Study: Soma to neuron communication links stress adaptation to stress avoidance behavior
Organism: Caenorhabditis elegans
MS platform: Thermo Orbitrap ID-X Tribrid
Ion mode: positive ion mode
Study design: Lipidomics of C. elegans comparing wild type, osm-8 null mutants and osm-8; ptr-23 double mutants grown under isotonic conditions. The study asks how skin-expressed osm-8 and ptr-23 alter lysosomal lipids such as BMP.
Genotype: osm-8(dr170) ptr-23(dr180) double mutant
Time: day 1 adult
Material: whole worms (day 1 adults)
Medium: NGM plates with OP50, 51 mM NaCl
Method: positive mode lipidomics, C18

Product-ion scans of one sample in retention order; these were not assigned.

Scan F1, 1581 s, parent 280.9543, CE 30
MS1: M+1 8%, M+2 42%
104.992;999
231.266;40

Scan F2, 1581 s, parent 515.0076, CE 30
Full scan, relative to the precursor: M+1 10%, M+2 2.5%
104.992;443
186.974;30
186.995;999
268.998;609

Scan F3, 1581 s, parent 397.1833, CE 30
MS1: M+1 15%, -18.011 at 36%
52.698;999
77.026;900
107.807;975

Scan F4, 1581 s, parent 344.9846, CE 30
79.991;113
88.112;296
104.992;999
123.041;170
168.811;119
194.862;110
262.981;604

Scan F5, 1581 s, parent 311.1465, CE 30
100.989;654
110.997;525
205.145;488
280.329;526
311.146;999

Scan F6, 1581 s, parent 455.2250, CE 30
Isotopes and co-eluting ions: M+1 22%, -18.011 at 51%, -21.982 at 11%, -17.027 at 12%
51.327;922
52.716;921
79.345;999
85.418;856
119.329;764
131.412;883
290.129;944

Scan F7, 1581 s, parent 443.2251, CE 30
110.994;851
123.042;999
269.211;878

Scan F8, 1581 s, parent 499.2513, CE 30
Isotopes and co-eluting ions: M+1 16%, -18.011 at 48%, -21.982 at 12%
70.569;623
76.010;553
101.683;565
115.486;538
123.041;999
131.536;654

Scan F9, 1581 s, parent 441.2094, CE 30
102.304;814
102.313;868
113.474;782
227.583;999
357.910;850

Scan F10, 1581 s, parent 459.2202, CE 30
59.061;999
65.005;588
85.062;578
109.993;576
143.028;680
357.299;596

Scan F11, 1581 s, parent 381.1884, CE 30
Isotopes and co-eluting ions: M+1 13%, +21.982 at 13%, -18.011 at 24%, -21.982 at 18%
66.272;400
74.771;466
118.640;519
135.002;725
150.252;447
282.830;406
381.188;999

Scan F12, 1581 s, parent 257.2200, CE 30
53.040;115
140.105;999
175.034;274

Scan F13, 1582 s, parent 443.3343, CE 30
73.929;209
123.042;235
216.018;221
251.124;166
443.334;999

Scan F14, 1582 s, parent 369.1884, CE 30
76.054;179
104.992;999
146.912;298
329.910;188
369.190;186

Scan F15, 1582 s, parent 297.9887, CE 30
77.066;152
133.982;999

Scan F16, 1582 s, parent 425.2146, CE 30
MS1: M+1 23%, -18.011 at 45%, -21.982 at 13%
63.307;818
75.962;753
129.028;999
247.489;836

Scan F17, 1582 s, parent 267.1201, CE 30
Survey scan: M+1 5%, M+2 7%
51.213;316
85.662;342
113.767;333
123.080;418
128.187;421
267.120;999

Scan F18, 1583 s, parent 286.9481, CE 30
104.992;999
131.955;272
146.912;509
163.191;279

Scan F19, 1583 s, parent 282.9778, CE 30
104.992;999
118.971;194
170.907;64
209.078;76

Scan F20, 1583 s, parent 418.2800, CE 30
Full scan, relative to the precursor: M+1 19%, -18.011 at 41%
57.724;426
59.060;494
67.031;405
67.562;474
88.112;999

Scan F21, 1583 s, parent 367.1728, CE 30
104.992;999
120.966;481
120.987;498
123.041;344
202.970;376
343.951;257

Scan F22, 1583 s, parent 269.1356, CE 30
104.992;999
186.995;142

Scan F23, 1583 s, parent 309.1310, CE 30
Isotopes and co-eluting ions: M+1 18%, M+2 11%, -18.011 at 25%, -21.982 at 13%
69.540;242
71.269;268
82.522;289
101.081;280
309.130;999

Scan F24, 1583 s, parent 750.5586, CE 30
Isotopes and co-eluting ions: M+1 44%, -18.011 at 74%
88.112;999
228.983;954
292.249;786
352.309;731
430.056;751
523.376;827

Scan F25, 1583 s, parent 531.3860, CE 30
104.992;343
120.965;201
120.988;478
123.041;274
152.994;230
186.995;305
202.969;348
276.843;214
277.738;217
531.392;999

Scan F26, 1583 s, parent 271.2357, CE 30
104.992;999
106.997;247
107.967;459
118.951;64
140.105;124
150.946;68
154.121;88
186.996;150
197.078;111
219.892;82

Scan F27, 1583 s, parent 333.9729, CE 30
104.992;999
113.060;587
200.761;558

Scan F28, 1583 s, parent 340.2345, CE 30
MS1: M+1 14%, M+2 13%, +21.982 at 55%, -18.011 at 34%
86.060;472
88.112;193
171.113;999
209.077;116
340.235;740

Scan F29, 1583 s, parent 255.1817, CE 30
86.060;181
90.977;228
104.992;247
139.827;173
170.129;339
173.018;279
255.181;999

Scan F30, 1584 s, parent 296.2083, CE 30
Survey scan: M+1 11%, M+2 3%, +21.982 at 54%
101.111;58
128.954;106
144.813;68
211.156;144
296.208;999

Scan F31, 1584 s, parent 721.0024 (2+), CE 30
151.212;52
153.592;50
217.239;66
228.983;999
268.998;78
392.990;283
398.962;61
556.108;62
629.501;55
672.211;56

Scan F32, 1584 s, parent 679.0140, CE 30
104.992;434
130.007;325
200.918;366
268.999;999

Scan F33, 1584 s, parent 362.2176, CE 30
104.992;999
123.955;42
186.995;65
280.953;61

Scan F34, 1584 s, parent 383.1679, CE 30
53.856;999
55.320;933
88.135;953
107.648;973
123.040;966

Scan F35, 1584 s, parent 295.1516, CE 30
72.050;472
128.953;580
295.151;999

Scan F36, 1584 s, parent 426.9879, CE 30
57.304;386
59.060;509
69.483;417
89.678;375
262.981;999
308.388;412

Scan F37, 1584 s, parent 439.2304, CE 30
59.060;737
61.615;502
62.126;411
92.648;411
102.249;497
104.992;707
198.759;516
439.233;999

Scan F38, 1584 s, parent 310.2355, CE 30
53.089;999
126.259;864
163.366;982
170.459;944

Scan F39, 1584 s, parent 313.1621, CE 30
59.060;383
62.982;999
104.993;369
133.925;275
181.083;656
313.162;555

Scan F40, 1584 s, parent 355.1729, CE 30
108.963;255
187.108;285
191.030;999
314.222;298
355.173;509
